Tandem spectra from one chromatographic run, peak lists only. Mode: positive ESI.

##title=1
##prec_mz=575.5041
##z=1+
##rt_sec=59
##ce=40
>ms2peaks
575.500: 100.00%,
507.174: 14.17%,
300.952: 30.81%,
138.007: 10.56%,
95.086: 26.64%,
81.071: 28.49%,
71.086: 11.65%,
67.055: 35.91%,
57.070: 11.44%
END

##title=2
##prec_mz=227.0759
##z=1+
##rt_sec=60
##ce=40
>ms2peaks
219.933: 12.10%,
213.923: 11.53%,
203.939: 13.09%,
201.923: 51.56%,
187.045: 8.68%,
185.029: 14.18%,
183.912: 100.00%,
144.998: 16.77%,
130.982: 12.24%,
55.935: 33.06%
END

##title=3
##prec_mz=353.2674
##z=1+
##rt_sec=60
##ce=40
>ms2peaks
353.265: 100.00%,
300.984: 41.41%,
300.944: 32.23%,
91.054: 18.05%,
89.052: 16.82%
END

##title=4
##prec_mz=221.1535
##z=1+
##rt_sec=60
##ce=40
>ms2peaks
215.989: 3.68%,
202.896: 3.00%,
192.911: 2.53%,
174.900: 2.62%,
160.076: 6.49%,
148.076: 6.29%,
146.060: 3.25%,
104.107: 3.00%,
74.061: 4.86%,
58.066: 100.00%
END

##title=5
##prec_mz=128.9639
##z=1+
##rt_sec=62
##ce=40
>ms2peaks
105.003: 75.34%,
96.938: 78.66%,
90.818: 85.89%,
87.481: 74.90%,
62.372: 100.00%,
61.330: 80.27%,
60.673: 92.09%,
53.940: 91.85%
END

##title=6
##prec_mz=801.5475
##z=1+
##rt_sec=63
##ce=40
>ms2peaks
801.548: 100.00%,
460.710: 16.98%,
300.982: 32.18%,
300.925: 22.18%,
184.073: 17.22%,
167.815: 19.32%,
136.939: 16.65%,
82.869: 14.33%
END

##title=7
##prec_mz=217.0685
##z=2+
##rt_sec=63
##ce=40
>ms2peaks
217.068: 17.60%,
202.964: 17.38%,
183.912: 28.56%,
177.957: 35.08%,
176.985: 35.28%,
172.991: 15.42%,
158.974: 100.00%,
140.963: 14.40%,
130.979: 20.95%,
114.984: 13.82%
END

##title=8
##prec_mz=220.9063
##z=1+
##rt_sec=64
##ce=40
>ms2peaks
220.906: 5.85%,
202.896: 2.33%,
192.911: 2.52%,
174.901: 3.14%,
160.076: 7.09%,
148.076: 5.61%,
146.060: 2.77%,
104.107: 1.98%,
74.061: 3.99%,
58.066: 100.00%
END

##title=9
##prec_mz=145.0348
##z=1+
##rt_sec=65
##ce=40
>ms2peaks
145.035: 98.54%,
135.050: 29.44%,
130.982: 24.95%,
117.869: 23.21%,
117.040: 100.00%,
100.968: 22.39%,
84.960: 92.97%,
81.089: 27.66%,
74.935: 23.16%,
55.935: 33.59%
END

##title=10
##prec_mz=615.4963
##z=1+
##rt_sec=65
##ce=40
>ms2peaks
615.494: 100.00%,
338.355: 9.84%,
332.914: 9.64%,
300.959: 22.60%,
218.083: 81.49%,
185.840: 10.37%,
100.932: 11.00%,
95.086: 11.21%,
62.001: 8.76%
END

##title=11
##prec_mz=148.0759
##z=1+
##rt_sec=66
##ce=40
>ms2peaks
123.992: 43.26%,
121.951: 63.77%,
107.001: 100.00%,
106.005: 60.25%,
88.991: 60.69%,
84.960: 55.03%,
59.942: 40.65%
END

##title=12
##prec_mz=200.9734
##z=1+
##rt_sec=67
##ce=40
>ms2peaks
200.973: 30.59%,
190.989: 100.00%,
173.030: 27.08%,
172.978: 19.29%,
162.994: 44.60%,
159.013: 31.91%,
144.983: 20.02%,
134.999: 36.01%,
116.989: 22.73%,
98.978: 15.15%
END

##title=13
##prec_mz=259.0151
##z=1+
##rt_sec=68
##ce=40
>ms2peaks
259.014: 19.25%,
245.230: 12.50%,
240.953: 8.08%,
240.918: 8.27%,
219.985: 10.14%,
218.984: 100.00%,
200.973: 18.27%,
190.989: 27.37%,
172.978: 8.85%,
162.994: 9.31%
END

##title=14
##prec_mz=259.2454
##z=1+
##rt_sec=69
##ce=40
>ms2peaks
245.229: 12.66%,
240.953: 10.27%,
240.918: 7.71%,
219.985: 22.58%,
218.984: 100.00%,
200.973: 18.63%,
190.989: 26.59%,
172.978: 9.52%,
162.994: 8.76%,
59.032: 8.59%
END

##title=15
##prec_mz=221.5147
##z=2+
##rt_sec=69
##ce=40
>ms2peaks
203.972: 16.62%,
202.971: 100.00%,
193.988: 14.61%,
192.987: 93.89%,
174.976: 45.33%,
164.992: 28.74%,
156.965: 14.27%,
146.981: 13.79%,
118.986: 15.84%,
58.066: 72.69%
END

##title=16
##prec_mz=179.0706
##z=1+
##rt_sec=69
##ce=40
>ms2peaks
150.990: 29.35%,
136.953: 13.27%,
133.977: 13.67%,
132.979: 100.00%,
118.943: 14.16%,
105.004: 24.54%,
102.969: 14.00%,
90.948: 13.29%,
86.993: 21.97%,
84.960: 12.46%
END

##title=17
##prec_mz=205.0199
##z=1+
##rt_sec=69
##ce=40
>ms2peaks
205.021: 15.38%,
194.944: 10.38%,
190.989: 29.40%,
186.918: 9.06%,
176.934: 25.06%,
162.994: 5.08%,
158.923: 6.88%,
145.035: 8.32%,
68.983: 4.46%,
58.066: 100.00%
END

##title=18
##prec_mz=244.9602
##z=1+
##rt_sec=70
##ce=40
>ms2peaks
244.960: 100.00%,
231.036: 32.47%,
226.952: 24.39%,
222.939: 27.37%,
220.885: 24.74%,
216.128: 35.94%,
204.929: 78.27%,
190.989: 43.55%,
185.030: 28.61%,
176.934: 43.70%
END

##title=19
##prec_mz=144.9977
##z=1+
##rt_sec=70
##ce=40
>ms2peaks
127.025: 19.76%,
117.040: 100.00%,
99.030: 17.92%,
86.993: 18.87%,
84.960: 68.95%,
68.983: 30.10%,
64.983: 17.90%
END

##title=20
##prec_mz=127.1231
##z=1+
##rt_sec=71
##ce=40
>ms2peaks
118.041: 8.11%,
117.040: 100.00%,
105.004: 12.23%,
99.030: 41.58%,
86.993: 21.94%,
68.983: 42.33%
END

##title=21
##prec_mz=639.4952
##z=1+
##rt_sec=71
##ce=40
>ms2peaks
639.496: 100.00%,
300.985: 59.77%,
300.946: 81.15%,
291.949: 36.77%,
266.881: 34.79%,
225.803: 40.55%,
205.227: 36.25%,
183.164: 35.38%,
120.083: 36.11%,
53.051: 34.94%
END

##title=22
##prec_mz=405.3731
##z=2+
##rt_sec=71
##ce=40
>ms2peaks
405.373: 82.71%,
376.936: 38.99%,
245.327: 20.52%,
218.465: 25.37%,
218.440: 91.26%,
218.417: 53.56%,
214.570: 20.74%,
214.525: 97.61%,
214.491: 24.45%,
122.925: 100.00%
END

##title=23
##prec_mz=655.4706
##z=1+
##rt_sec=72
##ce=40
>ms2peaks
374.433: 57.08%,
300.955: 100.00%,
186.079: 62.30%,
106.029: 53.32%,
57.039: 45.41%
END

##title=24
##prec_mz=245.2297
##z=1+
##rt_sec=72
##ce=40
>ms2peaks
245.228: 100.00%,
204.929: 27.00%,
202.963: 20.34%,
105.073: 34.72%,
93.037: 35.99%,
91.058: 48.02%,
77.042: 34.84%,
75.027: 39.43%,
73.047: 27.98%,
59.032: 48.90%
END

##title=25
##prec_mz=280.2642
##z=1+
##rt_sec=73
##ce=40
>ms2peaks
280.264: 3.85%,
263.237: 3.20%,
253.055: 7.97%,
236.879: 3.43%,
226.895: 3.63%,
219.946: 8.79%,
208.884: 5.48%,
122.925: 11.62%,
112.896: 100.00%,
84.960: 6.21%
END

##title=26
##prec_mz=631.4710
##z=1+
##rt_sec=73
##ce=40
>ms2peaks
360.206: 27.37%,
326.762: 25.76%,
304.276: 27.10%,
300.984: 100.00%,
300.941: 85.55%,
202.902: 27.54%,
139.832: 28.30%,
138.982: 27.47%,
122.925: 29.49%
END

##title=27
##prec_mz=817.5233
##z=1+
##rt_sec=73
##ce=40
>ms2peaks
781.488: 35.55%,
564.363: 34.35%,
260.008: 28.49%,
218.278: 100.00%,
95.895: 28.56%,
94.034: 24.32%
END

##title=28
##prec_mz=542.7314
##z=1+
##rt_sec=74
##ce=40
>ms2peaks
300.957: 1.49%,
290.847: 45.09%,
216.188: 1.02%,
216.166: 1.94%,
206.886: 63.13%,
122.925: 100.00%
END

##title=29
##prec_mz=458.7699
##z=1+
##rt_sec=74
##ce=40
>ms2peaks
290.847: 12.81%,
217.137: 1.48%,
217.114: 1.70%,
214.020: 2.13%,
206.886: 78.81%,
122.925: 100.00%
END

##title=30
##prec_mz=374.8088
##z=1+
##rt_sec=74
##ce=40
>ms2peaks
300.990: 1.01%,
300.950: 2.20%,
290.846: 2.37%,
223.025: 1.73%,
206.886: 71.97%,
122.925: 100.00%
END

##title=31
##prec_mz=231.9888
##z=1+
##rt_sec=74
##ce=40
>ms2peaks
231.989: 100.00%,
175.120: 0.50%,
129.102: 0.55%,
70.066: 1.39%
END

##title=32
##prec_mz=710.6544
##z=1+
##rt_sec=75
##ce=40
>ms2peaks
589.557: 10.63%,
560.683: 9.87%,
300.982: 14.26%,
300.943: 15.69%,
300.918: 10.63%,
290.847: 83.59%,
219.271: 26.61%,
219.248: 24.80%,
206.887: 42.72%,
122.925: 100.00%
END

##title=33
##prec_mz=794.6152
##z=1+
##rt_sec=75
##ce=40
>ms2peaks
635.564: 8.45%,
521.578: 7.79%,
300.971: 31.05%,
290.848: 13.99%,
214.015: 100.00%,
213.989: 16.15%,
206.887: 9.08%,
158.145: 7.82%,
152.902: 7.70%,
122.925: 15.64%
END

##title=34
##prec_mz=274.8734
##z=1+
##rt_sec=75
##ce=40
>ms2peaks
239.062: 1.35%,
221.053: 1.86%,
206.886: 3.25%,
190.912: 7.57%,
122.925: 100.00%,
116.891: 1.87%,
114.893: 6.95%,
112.896: 2.04%
END

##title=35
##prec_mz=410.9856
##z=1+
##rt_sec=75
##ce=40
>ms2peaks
410.986: 100.00%,
318.938: 24.58%,
275.061: 34.25%,
263.061: 14.71%,
251.031: 4.15%,
249.046: 10.60%,
239.062: 6.21%,
230.922: 32.84%,
221.051: 13.46%,
203.040: 4.44%
END

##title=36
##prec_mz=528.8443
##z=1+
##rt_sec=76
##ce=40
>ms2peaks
381.078: 9.22%,
378.982: 15.01%,
367.044: 16.41%,
366.036: 14.15%,
295.011: 10.28%,
253.000: 13.83%,
210.971: 17.83%,
208.973: 100.00%,
186.829: 21.36%,
112.896: 83.79%
END

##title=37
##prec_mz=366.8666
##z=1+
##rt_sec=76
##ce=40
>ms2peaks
307.064: 9.52%,
300.967: 8.89%,
282.905: 8.13%,
265.050: 15.96%,
212.852: 65.07%,
208.973: 100.00%,
196.878: 44.30%,
184.074: 24.72%,
169.008: 11.38%,
112.896: 20.87%
END

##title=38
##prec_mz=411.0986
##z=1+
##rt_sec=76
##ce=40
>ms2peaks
411.096: 71.91%,
318.938: 54.80%,
276.063: 11.76%,
275.061: 100.00%,
263.061: 46.05%,
249.046: 32.03%,
239.061: 20.84%,
230.922: 77.37%,
221.051: 39.56%,
203.040: 13.91%
END

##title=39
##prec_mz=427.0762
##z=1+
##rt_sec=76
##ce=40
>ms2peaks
427.076: 43.85%,
399.081: 27.03%,
381.070: 26.56%,
291.974: 10.72%,
255.039: 47.73%,
237.028: 100.00%,
219.018: 19.52%,
214.060: 9.33%,
143.002: 10.26%,
98.976: 12.24%
END

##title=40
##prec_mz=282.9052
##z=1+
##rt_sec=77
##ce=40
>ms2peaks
265.022: 5.80%,
255.001: 7.92%,
247.913: 9.91%,
237.028: 5.39%,
208.972: 100.00%,
112.896: 30.00%,
97.101: 4.05%,
83.086: 4.26%,
69.070: 5.30%,
57.071: 3.87%
END

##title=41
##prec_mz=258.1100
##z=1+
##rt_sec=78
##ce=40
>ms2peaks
258.110: 43.65%,
184.074: 12.36%,
125.000: 25.39%,
104.107: 100.00%,
98.985: 1.79%,
86.097: 14.89%,
71.074: 1.23%,
60.082: 5.90%
END

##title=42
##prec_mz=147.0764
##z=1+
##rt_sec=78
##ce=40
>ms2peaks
62.385: 100.00%
END

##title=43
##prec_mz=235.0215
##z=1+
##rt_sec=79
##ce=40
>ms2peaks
118.086: 100.00%
END

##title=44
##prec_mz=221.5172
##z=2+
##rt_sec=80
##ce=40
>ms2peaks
203.103: 1.04%,
162.945: 3.09%,
105.111: 4.65%,
104.107: 100.00%,
86.097: 2.63%,
58.066: 1.04%
END

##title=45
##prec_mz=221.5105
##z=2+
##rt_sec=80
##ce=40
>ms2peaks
162.945: 3.14%,
105.111: 4.35%,
104.107: 100.00%,
92.071: 1.15%,
86.097: 2.88%,
58.066: 1.38%
END

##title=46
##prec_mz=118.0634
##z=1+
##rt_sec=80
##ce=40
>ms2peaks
59.074: 100.00%,
58.066: 72.86%
END

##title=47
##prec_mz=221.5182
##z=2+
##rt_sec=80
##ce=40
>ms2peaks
215.873: 1.82%,
203.103: 1.06%,
162.945: 3.42%,
105.111: 3.95%,
104.107: 100.00%,
92.071: 1.06%,
86.097: 2.53%,
58.066: 1.75%
END

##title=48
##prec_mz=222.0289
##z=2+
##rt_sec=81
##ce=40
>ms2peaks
217.999: 2.16%,
217.972: 1.04%,
176.091: 3.34%,
162.945: 15.60%,
105.111: 26.04%,
104.107: 100.00%,
86.097: 12.92%,
58.066: 1.12%
END

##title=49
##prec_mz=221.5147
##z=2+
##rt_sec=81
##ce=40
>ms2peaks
216.065: 2.34%,
162.945: 2.13%,
105.111: 4.57%,
104.107: 100.00%,
92.071: 1.08%,
86.097: 1.84%,
74.061: 1.04%,
58.066: 1.65%
END

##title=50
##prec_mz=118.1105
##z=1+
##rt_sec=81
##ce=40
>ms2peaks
60.077: 3.48%,
59.074: 100.00%,
58.066: 77.06%
END

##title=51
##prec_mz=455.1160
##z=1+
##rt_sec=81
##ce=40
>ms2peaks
455.116: 100.00%,
216.980: 1.26%,
216.955: 1.33%,
214.083: 0.80%,
214.069: 0.62%,
112.896: 0.75%,
104.107: 0.57%
END

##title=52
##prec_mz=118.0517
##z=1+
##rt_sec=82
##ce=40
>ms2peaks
59.074: 100.00%,
58.066: 79.17%
END

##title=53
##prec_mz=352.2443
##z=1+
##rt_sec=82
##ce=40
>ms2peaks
300.971: 1.35%,
272.065: 1.72%,
236.169: 1.37%,
235.165: 26.42%,
214.199: 4.90%,
205.004: 1.04%,
119.090: 2.61%,
118.086: 100.00%
END

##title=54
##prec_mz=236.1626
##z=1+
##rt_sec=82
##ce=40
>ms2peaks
133.105: 1.01%,
120.091: 2.55%,
119.090: 89.45%,
118.086: 100.00%,
59.074: 1.28%,
58.066: 1.04%
END

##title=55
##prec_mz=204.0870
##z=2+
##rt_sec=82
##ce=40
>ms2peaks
204.087: 53.17%,
186.076: 13.71%,
168.065: 17.71%,
158.081: 22.09%,
145.046: 15.20%,
144.066: 37.40%,
138.055: 100.00%,
126.055: 63.04%,
96.045: 11.80%,
84.045: 32.30%
END

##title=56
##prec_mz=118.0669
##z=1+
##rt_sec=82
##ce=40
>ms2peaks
62.376: 6.20%,
59.074: 100.00%,
58.066: 70.00%
END

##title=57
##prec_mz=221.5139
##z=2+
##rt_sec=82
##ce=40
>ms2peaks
204.087: 1.07%,
203.102: 1.24%,
176.092: 1.71%,
138.055: 1.23%,
105.111: 4.09%,
104.107: 100.00%,
92.071: 2.57%,
84.045: 1.58%,
74.061: 1.81%,
58.066: 5.01%
END

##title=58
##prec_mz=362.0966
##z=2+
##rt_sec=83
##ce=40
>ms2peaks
362.096: 21.10%,
281.071: 100.00%,
272.065: 48.00%,
261.028: 18.79%,
200.044: 35.48%,
191.039: 45.21%,
182.033: 19.89%,
158.996: 18.97%,
127.039: 21.76%,
85.029: 38.54%
END

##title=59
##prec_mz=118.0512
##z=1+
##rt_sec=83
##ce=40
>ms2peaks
100.130: 4.43%,
59.074: 100.00%,
58.066: 71.31%
END

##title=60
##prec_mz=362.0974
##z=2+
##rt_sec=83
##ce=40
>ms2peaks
362.096: 19.42%,
281.572: 20.33%,
281.071: 100.00%,
272.065: 42.10%,
200.044: 32.05%,
191.039: 47.21%,
182.034: 17.73%,
158.997: 19.67%,
127.039: 20.86%,
85.029: 37.52%
END

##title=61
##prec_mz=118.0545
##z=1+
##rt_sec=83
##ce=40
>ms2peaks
59.980: 5.52%,
59.074: 100.00%,
58.066: 73.70%
END

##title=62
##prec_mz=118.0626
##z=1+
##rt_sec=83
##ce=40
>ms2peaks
113.496: 6.73%,
90.485: 7.72%,
75.688: 7.00%,
73.375: 6.66%,
62.376: 10.40%,
62.347: 7.45%,
60.683: 6.90%,
59.074: 100.00%,
58.066: 73.62%,
55.339: 6.74%
END

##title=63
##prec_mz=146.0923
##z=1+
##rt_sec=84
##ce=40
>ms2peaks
113.560: 74.66%,
87.141: 85.79%,
67.376: 77.39%,
62.399: 100.00%,
56.606: 76.66%,
54.303: 87.94%
END

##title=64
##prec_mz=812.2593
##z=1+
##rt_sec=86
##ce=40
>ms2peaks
812.255: 30.40%,
308.091: 100.00%,
300.971: 68.26%,
287.228: 15.60%,
179.050: 34.91%,
162.022: 27.32%,
144.010: 18.23%,
116.016: 16.76%,
84.045: 24.61%,
76.022: 58.06%
END

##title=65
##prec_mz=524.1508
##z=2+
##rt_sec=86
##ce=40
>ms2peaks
524.150: 35.99%,
443.625: 23.57%,
443.123: 100.00%,
362.097: 39.53%,
353.091: 31.18%,
272.065: 69.78%,
200.044: 16.32%,
191.039: 50.63%,
182.034: 36.65%,
85.029: 16.50%
END

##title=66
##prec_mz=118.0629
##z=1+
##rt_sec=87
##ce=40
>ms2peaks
91.949: 21.44%,
59.073: 100.00%,
58.066: 92.54%
END

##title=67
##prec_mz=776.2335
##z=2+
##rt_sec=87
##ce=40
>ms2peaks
524.654: 34.33%,
524.150: 96.63%,
443.622: 20.30%,
443.123: 76.07%,
353.092: 13.93%,
300.975: 21.98%,
272.065: 33.15%,
214.152: 100.00%,
191.040: 33.52%,
182.034: 19.58%
END

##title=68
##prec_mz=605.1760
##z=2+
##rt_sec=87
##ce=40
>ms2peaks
353.593: 16.55%,
353.092: 100.00%,
272.065: 29.57%,
263.060: 9.64%,
219.018: 6.70%,
200.044: 7.28%,
191.039: 27.69%,
182.034: 22.25%,
170.997: 7.53%,
85.029: 7.08%
END

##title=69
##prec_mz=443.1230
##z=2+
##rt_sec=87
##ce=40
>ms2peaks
443.123: 12.24%,
362.097: 36.50%,
281.071: 11.90%,
272.567: 16.82%,
272.065: 100.00%,
261.028: 9.33%,
200.044: 14.34%,
191.039: 34.86%,
182.034: 24.40%,
85.029: 10.64%
END

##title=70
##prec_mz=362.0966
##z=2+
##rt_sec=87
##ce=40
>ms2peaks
362.097: 18.49%,
281.572: 20.12%,
281.070: 100.00%,
272.065: 40.41%,
200.044: 33.54%,
191.039: 41.80%,
182.034: 19.35%,
158.996: 20.94%,
127.039: 19.19%,
85.029: 31.23%
END

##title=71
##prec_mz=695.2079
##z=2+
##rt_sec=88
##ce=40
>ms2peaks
710.403: 25.76%,
524.648: 25.84%,
524.148: 85.62%,
443.122: 100.00%,
300.960: 99.28%,
272.065: 55.34%,
220.829: 29.34%,
220.809: 39.72%,
220.788: 39.00%,
191.040: 38.63%
END

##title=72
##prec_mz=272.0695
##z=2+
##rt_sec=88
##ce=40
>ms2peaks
263.060: 21.11%,
219.018: 21.15%,
200.044: 38.06%,
191.039: 100.00%,
182.034: 52.98%,
170.997: 20.26%,
98.976: 21.37%,
97.029: 20.84%,
85.029: 21.57%,
73.029: 20.89%
END

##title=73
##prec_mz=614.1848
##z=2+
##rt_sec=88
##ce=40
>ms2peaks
443.622: 38.60%,
443.123: 100.00%,
362.096: 56.54%,
272.065: 90.62%,
231.043: 30.13%,
217.233: 51.17%,
191.039: 41.65%,
145.049: 30.66%,
127.039: 39.01%,
85.029: 55.66%
END

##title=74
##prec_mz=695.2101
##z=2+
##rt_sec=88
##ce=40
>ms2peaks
524.653: 32.44%,
524.150: 100.00%,
443.122: 93.50%,
362.098: 28.68%,
300.969: 50.96%,
272.065: 52.32%,
221.553: 26.61%,
221.532: 27.83%,
191.040: 53.92%,
182.034: 28.38%
END

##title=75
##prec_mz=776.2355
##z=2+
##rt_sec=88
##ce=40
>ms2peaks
524.648: 29.59%,
524.149: 100.00%,
443.626: 32.59%,
443.124: 90.87%,
300.960: 27.08%,
272.065: 53.56%,
263.060: 17.16%,
213.578: 84.81%,
191.039: 53.76%,
182.034: 31.03%
END

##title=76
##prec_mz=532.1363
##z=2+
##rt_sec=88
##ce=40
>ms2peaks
397.043: 56.05%,
337.022: 48.41%,
277.001: 100.00%,
198.969: 25.20%,
186.969: 43.92%,
163.060: 32.06%,
145.050: 68.85%,
127.039: 79.88%,
97.029: 33.35%,
85.029: 92.33%
END

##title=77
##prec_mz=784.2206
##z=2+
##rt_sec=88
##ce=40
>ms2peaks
397.042: 20.54%,
337.022: 19.31%,
325.112: 36.60%,
300.977: 21.59%,
277.001: 30.81%,
214.102: 100.00%,
184.074: 80.96%,
163.060: 35.74%,
145.050: 48.22%,
127.039: 47.51%
END

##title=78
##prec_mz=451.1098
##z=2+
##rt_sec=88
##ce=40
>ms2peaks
397.042: 39.75%,
337.022: 37.21%,
280.052: 30.88%,
277.001: 69.82%,
186.969: 37.60%,
145.050: 64.36%,
127.039: 84.72%,
97.029: 33.86%,
85.029: 100.00%,
69.034: 25.56%
END

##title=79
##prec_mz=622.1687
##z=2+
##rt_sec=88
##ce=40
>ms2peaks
325.112: 27.03%,
300.969: 7.21%,
289.092: 5.85%,
221.550: 4.42%,
163.060: 53.71%,
145.050: 46.41%,
127.039: 36.45%,
118.086: 100.00%,
97.029: 17.03%,
91.039: 8.95%
END

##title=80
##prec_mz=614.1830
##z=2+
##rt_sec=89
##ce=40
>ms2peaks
443.624: 21.61%,
443.123: 86.18%,
362.097: 57.71%,
300.968: 35.40%,
272.065: 100.00%,
200.045: 21.18%,
191.039: 47.68%,
145.049: 27.03%,
127.039: 36.18%,
85.029: 32.50%
END

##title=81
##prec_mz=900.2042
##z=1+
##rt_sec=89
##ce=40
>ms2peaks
709.837: 42.04%,
709.725: 32.32%,
396.035: 50.29%,
300.987: 90.38%,
300.944: 100.00%,
275.993: 57.86%,
207.052: 32.67%,
111.933: 24.63%,
87.921: 26.03%,
86.975: 27.54%
END

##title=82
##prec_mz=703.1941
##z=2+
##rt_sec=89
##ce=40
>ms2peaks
709.975: 27.69%,
397.042: 48.27%,
370.081: 35.13%,
337.022: 68.75%,
300.962: 100.00%,
277.000: 61.18%,
216.981: 25.10%,
186.969: 49.34%,
145.049: 30.54%,
127.039: 33.96%
END

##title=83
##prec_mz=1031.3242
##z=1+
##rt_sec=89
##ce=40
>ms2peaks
709.696: 32.71%,
647.340: 16.56%,
527.155: 39.62%,
523.833: 12.92%,
395.716: 11.63%,
365.104: 24.50%,
300.960: 100.00%,
223.190: 14.16%,
174.802: 11.85%,
136.978: 13.28%
END

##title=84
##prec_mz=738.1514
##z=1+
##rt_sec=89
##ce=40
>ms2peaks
721.338: 14.93%,
709.797: 18.65%,
709.676: 15.82%,
396.037: 27.61%,
300.958: 100.00%,
276.999: 25.98%,
275.990: 20.35%,
235.749: 14.01%,
195.220: 15.56%,
186.969: 23.73%
END

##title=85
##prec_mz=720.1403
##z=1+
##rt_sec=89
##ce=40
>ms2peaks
439.052: 8.01%,
397.039: 9.73%,
396.034: 20.57%,
300.944: 17.53%,
277.001: 18.38%,
275.994: 13.76%,
234.990: 8.78%,
214.242: 100.00%,
214.220: 11.51%,
186.969: 9.27%
END

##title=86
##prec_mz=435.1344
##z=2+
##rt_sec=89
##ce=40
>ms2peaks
305.071: 21.47%,
273.083: 26.12%,
264.578: 28.88%,
264.077: 100.00%,
245.051: 53.08%,
155.019: 21.26%,
145.049: 22.30%,
127.039: 33.08%,
97.029: 21.52%,
85.029: 41.85%
END

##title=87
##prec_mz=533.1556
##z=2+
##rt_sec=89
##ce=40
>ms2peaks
362.097: 100.00%,
339.022: 26.76%,
281.073: 51.90%,
279.002: 67.87%,
200.044: 27.83%,
191.039: 36.55%,
145.050: 48.78%,
127.039: 62.74%,
97.029: 26.64%,
85.029: 80.57%
END

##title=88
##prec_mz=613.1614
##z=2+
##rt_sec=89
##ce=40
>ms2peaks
613.157: 56.25%,
484.117: 61.96%,
443.125: 38.55%,
355.074: 100.00%,
300.970: 52.29%,
231.043: 98.19%,
185.038: 33.06%,
177.033: 57.71%,
127.039: 47.24%,
85.029: 49.05%
END

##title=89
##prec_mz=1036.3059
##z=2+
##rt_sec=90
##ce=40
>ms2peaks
1023.397: 11.85%,
886.785: 14.47%,
746.236: 15.77%,
520.680: 14.70%,
508.690: 15.12%,
376.137: 13.18%,
300.954: 26.88%,
216.844: 100.00%,
159.960: 10.60%
END

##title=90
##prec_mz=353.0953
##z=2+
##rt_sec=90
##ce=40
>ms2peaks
353.092: 100.00%,
272.567: 17.76%,
272.065: 86.57%,
263.060: 32.74%,
191.039: 39.70%,
182.033: 34.06%,
170.996: 13.31%,
127.039: 13.99%,
85.029: 24.43%,
73.029: 14.88%
END

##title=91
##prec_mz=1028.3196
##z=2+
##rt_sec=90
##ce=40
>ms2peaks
1826.409: 14.70%,
1602.950: 16.44%,
1532.460: 15.21%,
1374.930: 15.39%,
1319.344: 17.07%,
709.577: 30.88%,
613.726: 15.49%,
524.154: 19.18%,
300.973: 100.00%,
150.803: 15.10%
END

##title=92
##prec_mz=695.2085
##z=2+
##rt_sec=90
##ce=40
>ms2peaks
524.648: 57.64%,
524.151: 86.81%,
443.625: 46.24%,
443.122: 100.00%,
300.950: 19.58%,
272.064: 63.15%,
217.635: 76.97%,
200.045: 23.79%,
191.040: 46.57%,
182.034: 20.68%
END

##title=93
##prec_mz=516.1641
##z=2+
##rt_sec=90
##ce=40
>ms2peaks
435.135: 38.28%,
354.108: 100.00%,
345.103: 44.07%,
305.072: 40.70%,
264.077: 76.71%,
245.051: 92.04%,
155.019: 34.91%,
145.050: 35.21%,
127.039: 59.81%,
85.029: 62.94%
END

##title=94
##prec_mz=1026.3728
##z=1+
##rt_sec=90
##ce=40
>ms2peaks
769.213: 15.22%,
733.070: 9.89%,
526.942: 10.86%,
300.968: 20.47%,
215.920: 11.91%,
215.895: 100.00%,
150.994: 9.03%
END

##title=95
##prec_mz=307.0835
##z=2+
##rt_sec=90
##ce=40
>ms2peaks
233.059: 29.42%,
179.048: 100.00%,
162.022: 56.59%,
144.011: 15.84%,
142.032: 13.02%,
130.050: 21.67%,
116.017: 24.29%,
84.045: 40.06%,
76.022: 89.70%,
58.996: 7.31%
END

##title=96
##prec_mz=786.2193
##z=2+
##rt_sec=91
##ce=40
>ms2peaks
674.468: 7.45%,
339.022: 10.01%,
300.979: 15.59%,
280.996: 11.69%,
279.002: 9.68%,
214.173: 100.00%,
184.074: 31.69%,
163.060: 9.16%,
145.050: 13.54%,
127.039: 24.04%
END

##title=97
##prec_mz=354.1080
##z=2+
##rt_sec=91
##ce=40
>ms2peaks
273.084: 43.26%,
272.567: 70.95%,
264.079: 35.64%,
245.051: 85.50%,
145.049: 37.62%,
143.019: 32.25%,
127.039: 56.74%,
97.029: 40.04%,
85.029: 100.00%,
69.034: 32.74%
END

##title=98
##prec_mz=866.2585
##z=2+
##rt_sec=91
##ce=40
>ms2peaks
1082.258: 14.91%,
524.147: 16.57%,
387.660: 11.78%,
300.978: 14.48%,
274.755: 12.88%,
216.878: 100.00%,
184.492: 12.07%
END

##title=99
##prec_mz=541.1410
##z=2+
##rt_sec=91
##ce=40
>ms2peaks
397.043: 58.64%,
289.056: 51.56%,
277.000: 100.00%,
234.990: 43.43%,
198.969: 30.32%,
186.969: 27.66%,
174.969: 28.03%,
145.050: 67.63%,
127.039: 63.62%,
85.029: 81.25%
END

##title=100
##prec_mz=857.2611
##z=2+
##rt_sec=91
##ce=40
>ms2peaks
605.172: 33.28%,
421.201: 17.64%,
353.091: 40.97%,
300.952: 26.61%,
272.066: 24.88%,
263.061: 23.85%,
227.961: 20.75%,
219.367: 100.00%,
191.039: 26.64%,
127.039: 16.08%
END

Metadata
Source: Triticum aestivum
MS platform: Thermo Q Exactive HF-X Orbitrap
Method: positive polarity, C18
Extract: 80% methanol
Material: grain
Strain: Zhengmai 7698
Sample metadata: cultivar: ZM7698; chromatography: Reversed phase; Thermo Hypersil GOLD C18 (100 x 2.1mm, 1.9um)
Title: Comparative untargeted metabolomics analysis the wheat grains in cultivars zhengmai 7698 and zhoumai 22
